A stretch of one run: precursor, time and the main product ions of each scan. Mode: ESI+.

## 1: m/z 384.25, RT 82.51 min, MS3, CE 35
	mz:356.264 int:100
	mz:254.208 int:37
	mz:366.386 int:24
	mz:338.855 int:14
	mz:237.005 int:5
	mz:272.206 int:4

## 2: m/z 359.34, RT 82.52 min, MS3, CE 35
	mz:341.378 int:100
	mz:331.333 int:38
	mz:323.378 int:23
	mz:189.079 int:12
	mz:175.062 int:8
	mz:285.027 int:8
	mz:289.330 int:7
	mz:305.327 int:7
	mz:277.535 int:4
	mz:249.681 int:4
	mz:261.223 int:4
	mz:137.128 int:4
	mz:187.079 int:3
	mz:313.180 int:3

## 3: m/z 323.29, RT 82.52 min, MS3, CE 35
	mz:305.265 int:100
	mz:247.241 int:65
	mz:245.204 int:29
	mz:209.206 int:16
	mz:142.962 int:16
	mz:197.140 int:15
	mz:267.415 int:15
	mz:149.146 int:14
	mz:295.410 int:14
	mz:281.293 int:12
	mz:161.210 int:12
	mz:120.911 int:10
	mz:126.888 int:10
	mz:183.079 int:10
	mz:285.112 int:9
	mz:133.164 int:9
	mz:239.075 int:9
	mz:135.074 int:9

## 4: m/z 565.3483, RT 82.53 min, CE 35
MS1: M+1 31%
	mz:384.150 int:100
	mz:356.119 int:6

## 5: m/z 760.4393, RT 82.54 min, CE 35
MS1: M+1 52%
	mz:618.546 int:100
	mz:741.657 int:94
	mz:659.606 int:53
	mz:600.459 int:48
	mz:743.464 int:46
	mz:742.483 int:43
	mz:616.613 int:29
	mz:602.485 int:29
	mz:617.866 int:26
	mz:515.552 int:24
	mz:544.435 int:23
	mz:672.927 int:20
	mz:382.879 int:20
	mz:603.760 int:19
	mz:662.609 int:18
	mz:612.739 int:18
	mz:594.107 int:17
	mz:654.422 int:17

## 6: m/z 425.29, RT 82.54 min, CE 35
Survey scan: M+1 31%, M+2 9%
	mz:359.314 int:100
	mz:331.211 int:33
	mz:407.492 int:23
	mz:341.362 int:19
	mz:389.377 int:14
	mz:199.169 int:8
	mz:307.251 int:7
	mz:347.293 int:7
	mz:229.141 int:6
	mz:243.244 int:6
	mz:291.039 int:6
	mz:263.244 int:5
	mz:397.274 int:5
	mz:395.400 int:4
	mz:406.270 int:4
	mz:323.089 int:4
	mz:257.237 int:4
	mz:346.125 int:4

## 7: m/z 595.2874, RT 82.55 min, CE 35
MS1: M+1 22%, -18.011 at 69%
	mz:576.815 int:100
	mz:585.339 int:78
	mz:577.451 int:77
	mz:559.374 int:55
	mz:387.057 int:53
	mz:426.400 int:46
	mz:490.551 int:45
	mz:558.552 int:45
	mz:335.296 int:41
	mz:440.672 int:41
	mz:405.744 int:39
	mz:469.455 int:39
	mz:511.901 int:35
	mz:207.825 int:33
	mz:288.238 int:33
	mz:552.315 int:31
	mz:325.317 int:30
	mz:578.143 int:28

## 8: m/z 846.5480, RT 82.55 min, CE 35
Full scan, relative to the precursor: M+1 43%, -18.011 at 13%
	mz:828.758 int:100
	mz:811.636 int:73
	mz:800.620 int:56
	mz:732.802 int:54
	mz:729.727 int:54
	mz:829.680 int:53
	mz:717.757 int:50
	mz:785.237 int:49
	mz:728.612 int:48
	mz:715.751 int:41
	mz:836.587 int:38
	mz:780.804 int:37
	mz:746.626 int:37
	mz:791.515 int:36
	mz:643.551 int:36
	mz:782.589 int:35
	mz:809.951 int:28
	mz:755.496 int:26

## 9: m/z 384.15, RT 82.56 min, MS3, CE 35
	mz:356.274 int:100
	mz:254.296 int:29
	mz:366.245 int:28
	mz:338.945 int:17
	mz:355.666 int:8
	mz:237.090 int:8
	mz:272.212 int:5

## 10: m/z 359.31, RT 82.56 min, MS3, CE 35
	mz:341.369 int:100
	mz:331.294 int:54
	mz:257.333 int:14
	mz:145.064 int:11
	mz:323.203 int:11
	mz:313.251 int:9
	mz:229.314 int:7
	mz:315.182 int:6
	mz:185.103 int:5
	mz:271.191 int:5
	mz:159.252 int:5
	mz:172.931 int:5
	mz:289.563 int:5
	mz:305.299 int:4
	mz:247.125 int:4
	mz:217.203 int:4
	mz:121.043 int:4
	mz:221.355 int:3

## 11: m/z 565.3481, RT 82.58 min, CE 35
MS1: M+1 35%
	mz:384.278 int:100
	mz:356.217 int:9
	mz:547.042 int:5

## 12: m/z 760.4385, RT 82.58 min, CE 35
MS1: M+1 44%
	mz:618.644 int:100
	mz:725.474 int:51
	mz:659.619 int:41
	mz:742.835 int:31
	mz:741.650 int:28
	mz:743.592 int:26
	mz:600.576 int:21
	mz:658.480 int:21
	mz:751.522 int:21
	mz:338.032 int:20
	mz:628.266 int:19
	mz:617.385 int:18
	mz:714.130 int:18
	mz:575.434 int:18
	mz:588.206 int:17
	mz:619.469 int:17
	mz:560.340 int:16
	mz:577.412 int:15

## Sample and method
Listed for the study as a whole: food metagenome, blank sample
MS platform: LTQ-FT (Thermo Fisher Scientific)
This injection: organism: food metagenome; food: Natto
Dataset: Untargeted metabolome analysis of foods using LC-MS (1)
